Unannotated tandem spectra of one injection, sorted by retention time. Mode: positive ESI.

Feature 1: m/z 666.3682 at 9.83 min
193.0440	18
264.2725	18
509.1838	27
510.1920	34
523.4742	30
524.4860	19
565.2534	32
621.3107	100
622.3187	50
623.3098	20

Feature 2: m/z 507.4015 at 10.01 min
85.0979	30
131.0816	26
254.2836	62
268.2940	30
282.3189	54
447.3808	35
461.2793	31
492.5519	100
504.5136	42
507.4020	95

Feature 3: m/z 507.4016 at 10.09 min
101.0708	38
254.2840	82
258.2720	49
282.3146	100
375.2060	39
447.3783	48
492.5525	95
493.5513	44
505.3525	73
507.4088	100

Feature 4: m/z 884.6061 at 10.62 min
101.0716	12
124.0830	13
150.1402	13
184.0767	24
291.2207	12
305.9807	17
326.3031	12
405.2562	12
882.4569	14
884.6035	100

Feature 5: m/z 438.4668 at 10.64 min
77.0353	13
95.0845	10
113.0727	11
162.1403	11
173.1275	10
200.1989	11
214.2141	19
214.2498	14
241.2149	19
438.4705	100

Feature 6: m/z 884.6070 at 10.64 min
184.0732	27
185.0774	12
299.2022	13
305.9785	26
306.9921	14
331.1613	14
510.5586	13
551.4183	14
882.4859	18
884.6073	100

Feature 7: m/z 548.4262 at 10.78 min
99.0425	16
254.2525	21
264.2681	96
268.2996	25
282.2766	100
363.1703	22
421.2402	17
492.5482	37
546.5609	28
548.4294	36

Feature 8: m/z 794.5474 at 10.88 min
130.1600	34
132.1002	28
184.0718	100
495.2687	18
551.3240	33
607.3928	39
608.3970	28
651.5372	25
663.4521	77
664.4534	24

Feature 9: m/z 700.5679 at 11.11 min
184.0724	51
264.2682	100
265.2728	44
282.2742	23
337.2719	39
339.2870	51
364.2573	41
520.5084	49
563.5081	19
682.5616	21

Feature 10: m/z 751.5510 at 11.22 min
184.0720	100
185.0752	17
361.2702	24
495.2588	17
551.3319	29
607.3939	31
608.3907	27
663.4474	26
664.4639	24
749.5126	17

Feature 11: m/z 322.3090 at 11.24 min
96.9293	21
139.1001	21
152.1145	17
159.0693	20
160.0888	17
183.9967	18
250.1126	18
265.2195	20
305.1834	18
322.3105	100

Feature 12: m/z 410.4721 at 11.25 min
86.0909	17
95.0809	21
97.0996	17
123.0448	14
156.0948	20
184.0695	19
242.2795	22
257.1562	16
264.2674	25
410.4713	100

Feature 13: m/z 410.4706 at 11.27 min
100.0742	14
107.0916	13
137.1403	17
142.1032	14
198.1006	14
228.2304	15
264.0977	16
266.2828	20
371.2970	14
410.4715	100

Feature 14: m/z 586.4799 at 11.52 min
111.1132	3
124.0866	3
307.3082	7
308.2941	42
309.3003	5
325.3227	11
334.1949	3
529.4298	3
583.5798	2
586.4798	100

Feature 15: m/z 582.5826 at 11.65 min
123.1138	47
249.1845	47
311.2924	90
519.4763	100
520.4720	66
536.5765	84
537.5790	48
547.4688	74
579.3369	47
582.5776	92

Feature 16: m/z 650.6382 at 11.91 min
113.0959	18
220.0759	18
264.0070	25
264.2680	100
265.2684	21
282.2772	32
647.5469	27
648.4729	19
648.6379	23
650.6458	22

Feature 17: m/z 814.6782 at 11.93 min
184.0726	100
185.0770	14
218.1047	8
264.2674	23
282.2805	9
616.6030	14
617.6060	14
618.6161	8
635.6111	8
796.6665	8

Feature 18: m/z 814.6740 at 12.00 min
184.0728	100
185.0765	23
264.2661	44
265.2668	28
604.5882	16
616.6054	47
617.5999	15
634.6191	36
638.6086	19
796.6725	21

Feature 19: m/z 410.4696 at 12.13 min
105.0768	10
109.1045	10
130.0616	13
158.1523	11
184.0696	11
204.0989	11
214.1769	11
245.1267	10
259.1749	11
410.4690	100

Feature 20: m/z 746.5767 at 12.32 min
97.0997	7
184.0717	100
219.2394	7
339.2907	13
401.3240	8
563.5127	6
603.5366	7
604.5334	8
605.5483	36
606.5505	13

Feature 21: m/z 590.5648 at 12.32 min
124.0872	14
273.9632	12
307.3130	15
308.2937	100
309.2994	19
325.3265	16
531.4749	26
588.4762	12
588.5284	43
590.5613	49

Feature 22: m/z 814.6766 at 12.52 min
184.0725	100
185.0753	17
227.1991	16
264.2675	37
266.2812	16
282.2856	19
604.6211	16
616.6021	42
634.6158	23
635.6130	26

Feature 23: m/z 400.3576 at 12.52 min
95.0832	15
124.0852	17
179.1040	10
263.2430	9
286.2562	10
297.3012	9
309.1911	10
336.3699	10
339.9155	9
400.3594	100

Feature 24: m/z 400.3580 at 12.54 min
109.1009	11
114.0476	12
132.0991	12
149.0952	10
195.1772	11
199.0790	12
244.1453	11
251.1334	12
296.2929	12
400.3558	100

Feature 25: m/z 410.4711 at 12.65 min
86.0928	8
149.0654	10
173.1390	12
184.0743	11
207.1031	9
239.2522	10
312.1682	11
352.1608	8
408.4515	9
410.4718	100

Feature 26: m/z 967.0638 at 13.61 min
248.9007	14
722.0870	16
748.9981	14
755.6662	19
788.7352	15
818.6743	21
825.5936	13
861.7700	17
922.0110	100
923.0170	33

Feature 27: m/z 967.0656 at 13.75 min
150.9327	10
793.4144	10
796.6989	11
804.6183	12
922.0075	100
923.0175	20
947.8715	15
955.1190	13
956.7477	11
957.9594	15

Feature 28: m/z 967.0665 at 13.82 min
122.0569	15
250.9182	19
271.2719	15
748.4163	24
772.2034	15
787.7698	14
827.5711	20
922.0071	100
923.0146	57
953.0442	14

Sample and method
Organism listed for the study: Pseudomonas aeruginosa group
Acquired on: maXis
Setting: pH 7
Material: sputum culture in artificial CF medium
Health: cystic fibrosis
Project: WinCF pH Experiments
MassIVE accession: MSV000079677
